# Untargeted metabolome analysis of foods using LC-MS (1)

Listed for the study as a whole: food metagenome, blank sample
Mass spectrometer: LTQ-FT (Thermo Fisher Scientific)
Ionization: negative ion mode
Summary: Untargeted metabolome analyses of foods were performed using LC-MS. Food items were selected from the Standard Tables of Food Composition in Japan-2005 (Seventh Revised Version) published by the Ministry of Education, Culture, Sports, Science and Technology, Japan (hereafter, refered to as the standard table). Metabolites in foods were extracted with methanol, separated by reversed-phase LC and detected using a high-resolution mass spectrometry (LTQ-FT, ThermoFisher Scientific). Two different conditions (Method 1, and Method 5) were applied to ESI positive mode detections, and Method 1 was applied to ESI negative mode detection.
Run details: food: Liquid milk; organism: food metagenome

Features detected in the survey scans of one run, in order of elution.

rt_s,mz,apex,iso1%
704,394.576,3.2e4,-
704,480.488,3.2e4,-
704,751.768,2.9e4,-
704,161.045,2.8e4,-
704,377.069,2.7e4,-
704,1353.983,2.7e4,-
704,1189.845,2.6e4,74
704,674.478,2.6e4,-
704,1129.398,2.5e4,-
704,976.250,2.4e4,-
706,719.191,1.9e7,26
706,976.287,8.9e5,38
706,379.086,1.8e5,-
706,690.507,1.0e5,-
706,843.090,9.5e4,-
706,562.949,8.4e4,-
706,964.817,8.3e4,-
706,517.714,8.1e4,-
706,750.199,8.0e4,-
706,614.737,7.9e4,-
706,612.642,7.3e4,-
706,519.209,7.2e4,30
706,747.081,6.9e4,-
706,1120.597,6.9e4,-
706,552.416,6.8e4,-
706,377.075,6.6e4,23
706,1124.101,6.4e4,-
706,748.637,6.4e4,-
706,516.969,6.3e4,-
706,677.018,6.3e4,-
706,959.667,6.2e4,-
706,561.192,5.9e4,-
706,560.317,5.8e4,-
706,424.936,5.3e4,-
706,839.154,5.1e4,-
706,292.070,5.1e4,-
706,143.843,5.0e4,-
706,394.583,4.9e4,-
706,1122.346,4.8e4,-
706,1380.974,4.7e4,-
706,610.561,4.7e4,-
706,481.131,4.7e4,-
706,1360.898,4.6e4,54
706,846.066,4.6e4,-
706,847.062,4.6e4,-
706,502.196,4.6e4,-
706,460.346,4.4e4,-
706,518.834,4.1e4,-
706,1233.380,3.8e4,-
706,920.673,3.6e4,-
706,1104.797,3.5e4,-
706,613.688,3.5e4,-
706,479.847,3.4e4,-
706,1220.846,3.4e4,-
706,615.790,3.2e4,-
706,903.754,3.2e4,-
706,518.460,3.2e4,-
706,483.070,3.2e4,-
706,671.957,3.2e4,-
706,518.087,3.0e4,-
706,482.099,2.9e4,-
706,1361.398,2.8e4,89
706,482.422,2.8e4,-
706,560.754,2.7e4,-
706,561.630,2.7e4,-
706,519.584,2.6e4,63
706,368.280,2.5e4,-
706,450.503,2.5e4,-
706,840.134,2.5e4,-
706,520.713,2.5e4,-
708,634.181,7.4e5,22
708,1038.287,2.8e5,37
708,613.788,1.0e5,-
708,880.293,1.0e5,39
708,789.149,7.4e4,-
708,538.185,6.5e4,-
708,1465.399,6.2e4,74
708,1318.392,5.2e4,60
708,664.153,4.7e4,-
708,1465.900,4.6e4,100
708,552.407,4.4e4,-
708,781.166,4.0e4,40
708,942.291,4.0e4,-
708,424.930,3.7e4,-
708,394.578,3.4e4,-
708,1434.399,3.3e4,99
708,841.117,2.8e4,-
708,845.071,2.7e4,-
710,1123.297,2.8e5,42
710,696.180,2.2e5,17
710,439.073,2.0e5,-
710,535.146,9.4e4,21
710,903.254,7.9e4,-
710,1123.798,5.0e4,-
710,215.032,2.6e4,-
710,1380.388,2.5e4,-
710,540.182,2.5e4,-
712,439.081,3.8e6,11
712,781.189,3.7e6,25
712,537.057,2.8e5,17
